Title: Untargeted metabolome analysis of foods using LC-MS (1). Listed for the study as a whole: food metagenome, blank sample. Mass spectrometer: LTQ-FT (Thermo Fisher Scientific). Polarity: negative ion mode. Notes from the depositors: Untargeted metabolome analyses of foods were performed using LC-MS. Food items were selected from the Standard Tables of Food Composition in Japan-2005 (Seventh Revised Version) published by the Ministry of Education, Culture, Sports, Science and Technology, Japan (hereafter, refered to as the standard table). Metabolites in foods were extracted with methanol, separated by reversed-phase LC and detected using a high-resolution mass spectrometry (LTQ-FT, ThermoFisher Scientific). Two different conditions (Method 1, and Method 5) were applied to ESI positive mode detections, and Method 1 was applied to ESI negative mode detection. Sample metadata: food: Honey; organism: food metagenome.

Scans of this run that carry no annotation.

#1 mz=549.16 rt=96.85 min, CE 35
# m/e	rel. int.
205.10	73
324.22	73
375.47	45
409.24	42
458.08	46
466.28	72
470.91	41
475.05	43
503.27	999
504.84	54
505.50	128
508.25	88
530.66	310
531.42	100
535.49	83

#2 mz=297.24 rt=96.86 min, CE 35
# m/e	rel. int.
183.03	430
184.01	65
196.87	49
197.99	66
225.25	79
253.27	999
279.30	465
297.35	62

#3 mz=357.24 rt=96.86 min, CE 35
# m/e	rel. int.
241.11	66
243.23	76
257.23	58
263.32	53
271.22	57
285.44	42
297.19	46
299.35	48
323.25	127
339.27	999
341.40	263

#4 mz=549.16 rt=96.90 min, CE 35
# m/e	rel. int.
297.17	52
425.09	41
433.68	40
442.42	49
461.43	43
490.36	54
503.22	999
504.32	47
505.31	154
531.42	245
533.16	94
535.37	53

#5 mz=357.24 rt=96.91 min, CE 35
# m/e	rel. int.
187.15	48
229.07	52
243.20	57
263.22	52
297.25	73
323.38	53
339.28	999
341.37	308

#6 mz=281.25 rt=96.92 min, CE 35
# m/e	rel. int.
112.00	63
187.04	49
209.34	63
218.88	45
223.17	52
237.12	379
238.28	87
239.27	483
253.09	74
263.09	999
264.49	125
265.17	300
265.83	63

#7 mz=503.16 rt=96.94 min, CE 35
# m/e	rel. int.
160.96	242
178.87	257
221.15	178
227.02	80
232.79	44
236.05	57
262.84	320
275.09	44
280.30	80
281.03	270
301.13	42
302.27	65
323.09	999
326.37	141
340.81	63
341.63	57
346.28	51
383.39	70
389.32	105
390.51	80
400.99	60
413.28	76
415.47	81
417.48	52
425.24	51
445.17	53
448.78	131
456.36	62
459.67	227
484.82	200
485.50	111

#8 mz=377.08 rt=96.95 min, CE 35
# m/e	rel. int.
113.11	121
130.84	46
143.04	59
160.99	686
179.01	999
215.01	90
220.99	168
227.03	70
250.58	132
262.83	344
280.97	152
291.34	104
292.88	64
297.27	130
299.20	44
332.21	41
341.05	466
344.17	65
344.92	110
349.91	81
358.40	111
359.19	204

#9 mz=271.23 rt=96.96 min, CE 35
# m/e	rel. int.
116.08	175
124.07	94
159.93	58
206.99	45
210.96	107
212.11	171
220.11	272
226.22	420
228.17	999
229.10	72
236.49	49
240.04	40
241.82	60
254.21	859
254.99	163
256.17	205

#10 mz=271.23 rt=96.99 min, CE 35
# m/e	rel. int.
196.79	66
209.18	200
211.38	404
225.31	648
227.09	304
235.23	45
239.00	63
243.19	99
253.25	999
255.24	163

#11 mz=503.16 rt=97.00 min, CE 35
# m/e	rel. int.
142.92	78
161.09	374
178.92	135
218.84	42
221.03	592
263.12	154
279.82	44
283.05	58
297.26	47
315.31	62
323.17	999
341.29	301
374.53	80
411.55	91
413.40	53
422.52	58
423.52	48
434.50	66
447.19	51
449.25	169
455.42	46
457.17	52
459.37	239
460.52	77
466.89	61
467.55	117
471.28	84
484.87	134
485.50	206
487.63	41

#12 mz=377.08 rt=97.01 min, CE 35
# m/e	rel. int.
112.80	130
115.97	62
143.00	95
160.87	554
178.91	999
179.60	45
221.08	208
250.56	145
255.12	71
262.91	176
280.99	209
293.10	47
311.00	52
323.06	170
331.09	124
333.11	101
334.40	45
341.14	543
344.45	45
345.32	80
358.64	100
359.34	235

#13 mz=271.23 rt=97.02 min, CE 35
# m/e	rel. int.
96.19	45
178.19	129
186.12	73
211.13	121
212.15	99
220.22	258
228.04	483
228.94	207
230.14	44
235.95	64
240.91	42
241.78	90
244.22	177
254.11	999
255.41	137

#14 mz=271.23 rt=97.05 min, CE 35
# m/e	rel. int.
117.02	61
209.25	127
211.26	229
213.18	51
225.22	843
226.95	293
228.06	127
229.06	160
235.43	83
253.14	999
254.07	57
255.10	271
271.35	109

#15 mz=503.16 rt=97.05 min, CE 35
# m/e	rel. int.
161.10	567
179.07	312
221.11	541
233.03	140
263.02	255
263.92	56
277.96	46
280.82	184
323.10	999
323.99	94
339.35	53
340.28	62
341.19	234
367.20	57
375.41	63
403.46	103
410.42	59
441.35	68
448.32	45
456.78	51
458.32	69
465.58	66
466.71	43
467.44	55
468.43	67
470.30	41
471.99	108
477.02	128
485.42	168

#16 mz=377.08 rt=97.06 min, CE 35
# m/e	rel. int.
116.07	47
161.04	714
178.84	999
183.17	51
217.23	60
250.91	53
262.96	224
279.42	78
280.54	103
281.15	144
285.45	40
293.08	43
305.19	106
312.37	82
323.01	70
333.67	83
340.63	320
341.25	503
344.19	47
347.19	44
349.04	54
359.27	103
360.06	49

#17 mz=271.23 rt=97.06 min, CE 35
# m/e	rel. int.
93.81	105
168.20	104
178.12	62
184.34	81
200.13	172
210.13	45
214.95	205
226.26	202
228.02	224
228.93	130
232.64	58
235.04	45
241.46	137
243.26	78
244.08	158
254.12	999
254.94	45
255.94	108
257.11	176
257.88	138

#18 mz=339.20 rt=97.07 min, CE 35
# m/e	rel. int.
170.01	43
182.99	999
183.96	196
196.97	80
271.38	525
295.10	158
311.13	90
321.26	759
323.36	95
339.39	90

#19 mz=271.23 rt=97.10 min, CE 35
# m/e	rel. int.
130.11	105
161.83	46
199.06	101
209.06	135
211.20	418
213.12	45
225.30	833
227.13	538
235.34	235
253.13	999
255.22	233

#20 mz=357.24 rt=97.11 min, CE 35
# m/e	rel. int.
215.18	41
229.07	61
243.15	46
257.25	52
273.14	52
297.27	67
323.12	41
339.29	999
341.34	244

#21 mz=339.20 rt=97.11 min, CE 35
# m/e	rel. int.
170.00	53
183.00	999
184.01	97
197.22	83
239.17	54
240.12	55
245.41	45
271.32	433
275.27	54
283.26	45
295.30	339
321.26	942
323.33	81
339.26	62

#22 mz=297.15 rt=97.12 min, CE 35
# m/e	rel. int.
182.97	361
184.04	95
197.18	77
198.07	72
225.22	123
253.27	999
279.25	462
297.19	93

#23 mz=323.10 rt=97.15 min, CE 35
# m/e	rel. int.
96.87	94
100.84	258
112.94	321
125.11	102
141.07	46
142.91	286
160.95	999
167.07	107
178.99	173
203.10	91
208.97	47
210.11	45
221.09	111
233.07	911
235.32	41
255.14	82
263.17	93
265.06	62
275.10	83
279.25	187
286.97	76
293.21	72
295.34	701
305.23	615

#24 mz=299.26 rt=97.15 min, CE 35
# m/e	rel. int.
225.37	89
227.20	48
237.09	41
253.30	425
254.40	137
255.30	336
263.38	78
272.12	46
280.19	55
281.20	999
283.11	112

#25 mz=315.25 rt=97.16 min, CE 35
# m/e	rel. int.
225.35	47
253.28	999
271.06	55
297.25	948

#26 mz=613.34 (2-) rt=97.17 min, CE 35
# m/e	rel. int.
181.76	99
235.68	371
259.19	107
271.19	103
282.25	154
286.79	64
292.62	62
297.60	85
317.10	93
329.12	73
341.09	142
343.12	122
344.95	72
356.96	49
364.34	57
374.75	65
433.12	80
435.62	145
447.66	90
478.49	48
495.58	75
522.69	186
525.34	90
567.11	999
568.66	74
569.42	137
570.54	58
577.63	147
579.54	87
583.26	95
585.87	99
594.48	62
595.25	110

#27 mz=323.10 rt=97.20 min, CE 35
# m/e	rel. int.
98.89	43
100.90	270
112.99	374
125.13	67
143.03	175
155.12	47
161.00	832
178.99	245
203.09	113
221.03	68
233.04	999
234.94	144
237.33	43
245.23	73
251.04	45
265.08	156
274.97	47
279.18	155
295.22	712
305.11	449
306.40	43

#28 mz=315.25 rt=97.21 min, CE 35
# m/e	rel. int.
253.32	957
271.04	53
297.30	999
300.01	55

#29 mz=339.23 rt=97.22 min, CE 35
# m/e	rel. int.
169.90	107
182.93	961
184.06	108
196.98	79
239.18	128
253.23	40
271.29	351
279.25	47
295.36	295
311.21	59
321.34	999
322.11	59
323.31	196
339.36	103

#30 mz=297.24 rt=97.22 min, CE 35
# m/e	rel. int.
182.98	590
184.00	118
197.14	42
197.96	45
225.19	134
253.25	999
279.27	657
297.20	106

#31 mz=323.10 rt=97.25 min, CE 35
# m/e	rel. int.
95.01	47
100.93	208
113.03	294
124.87	81
142.98	180
160.96	999
166.98	55
179.02	182
185.06	90
197.23	47
202.99	130
220.94	91
229.54	46
233.14	733
235.19	78
247.27	59
251.23	79
265.32	141
275.25	186
277.19	182
279.07	132
287.25	52
293.31	65
295.38	620
305.29	471

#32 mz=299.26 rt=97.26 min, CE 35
# m/e	rel. int.
171.16	46
199.13	68
227.05	102
237.00	53
253.25	529
254.25	87
255.35	267
263.21	140
281.21	999
283.01	54

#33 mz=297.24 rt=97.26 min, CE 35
# m/e	rel. int.
182.95	460
184.15	160
197.08	51
225.25	63
253.33	999
269.42	42
279.32	420

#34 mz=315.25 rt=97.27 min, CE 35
# m/e	rel. int.
253.34	999
281.16	45
297.25	798
300.23	50

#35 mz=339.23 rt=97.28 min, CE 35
# m/e	rel. int.
169.94	155
183.02	999
183.98	124
197.01	79
225.25	46
245.21	47
271.30	255
294.72	43
295.37	307
311.11	128
321.28	997
323.21	95
339.42	53

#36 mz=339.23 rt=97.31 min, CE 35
# m/e	rel. int.
169.79	99
183.05	954
184.04	118
197.07	87
225.15	71
271.19	360
295.28	228
311.38	71
321.24	999
322.23	50
323.26	164
339.28	164

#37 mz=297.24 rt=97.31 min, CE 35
# m/e	rel. int.
183.02	494
184.01	168
197.94	58
225.17	70
253.24	999
279.26	471
297.16	118

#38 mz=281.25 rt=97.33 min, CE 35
# m/e	rel. int.
153.15	42
169.01	92
187.07	51
193.00	78
213.13	46
218.68	92
221.16	173
235.31	48
237.21	306
239.22	517
253.31	139
261.13	64
263.12	873
264.05	278
265.11	999
266.06	143

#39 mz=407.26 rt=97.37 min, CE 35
# m/e	rel. int.
321.31	118
337.43	65
347.30	999
365.29	466
389.44	94
390.36	327
391.31	498

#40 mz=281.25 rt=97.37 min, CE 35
# m/e	rel. int.
83.33	40
112.91	61
129.11	95
165.02	49
179.01	77
196.89	46
201.03	51
225.48	95
237.09	491
239.32	413
251.11	55
253.22	104
261.20	46
263.20	999
264.07	61
265.15	447
266.10	102
